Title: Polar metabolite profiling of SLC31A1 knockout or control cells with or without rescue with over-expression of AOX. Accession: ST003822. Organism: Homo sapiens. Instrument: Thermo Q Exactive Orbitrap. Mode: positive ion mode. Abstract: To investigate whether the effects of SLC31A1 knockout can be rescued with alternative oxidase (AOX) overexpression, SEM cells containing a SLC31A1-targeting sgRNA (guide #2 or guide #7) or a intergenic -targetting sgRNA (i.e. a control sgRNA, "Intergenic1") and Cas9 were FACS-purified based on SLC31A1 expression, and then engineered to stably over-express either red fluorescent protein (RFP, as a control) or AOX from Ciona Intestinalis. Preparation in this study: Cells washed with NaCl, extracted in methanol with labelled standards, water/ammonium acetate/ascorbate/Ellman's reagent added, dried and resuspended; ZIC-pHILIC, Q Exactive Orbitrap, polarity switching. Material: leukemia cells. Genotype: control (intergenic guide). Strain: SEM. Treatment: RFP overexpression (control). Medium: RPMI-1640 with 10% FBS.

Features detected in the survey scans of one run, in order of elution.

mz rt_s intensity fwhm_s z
865.278 1078 2.5e5 20 -
834.282 1078 2.4e5 15 -
274.789 1078 2.2e5 31 -
519.838 1078 2.2e5 25 -
191.128 1078 2.1e5 123 -
705.833 1078 2.0e5 18 -
79.647 1078 1.9e5 12 -
831.807 1078 1.9e5 15 -
759.314 1078 1.8e5 18 -
611.864 1078 1.8e5 22 -
408.868 1078 1.7e5 29 -
70.314 1078 1.2e5 25 -
107.641 1078 1.2e5 22 -
98.309 1078 1.1e5 25 -
234.902 1080 3.2e5 29 -
274.890 1080 3.0e5 31 -
637.792 1080 2.9e5 20 -
539.847 1080 2.6e5 23 -
991.756 1080 2.4e5 28 -
104.992 1080 2.2e5 26 -
528.851 1080 2.1e5 16 -
761.287 1080 1.5e5 10 -
315.905 1080 1.4e5 13 -
783.771 1081 2.6e5 23 -
789.814 1081 2.3e5 15 -
938.274 1081 2.2e5 26 -
111.055 1081 2.2e5 140 -
253.931 1081 1.2e5 25 -
823.792 1083 3.2e5 22 -
235.011 1083 2.0e5 10 -
275.028 1083 1.4e5 15 -
770.806 1084 2.1e5 22 -
792.288 1084 1.8e5 28 -
812.800 1084 1.6e5 9 -
286.928 1084 1.6e5 41 -
199.181 1084 1.4e5 124 -
210.943 1084 1.1e5 12 -
484.895 1086 1.7e5 13 -
89.107 1086 1.4e5 26 -
186.944 1086 9.6e4 19 -
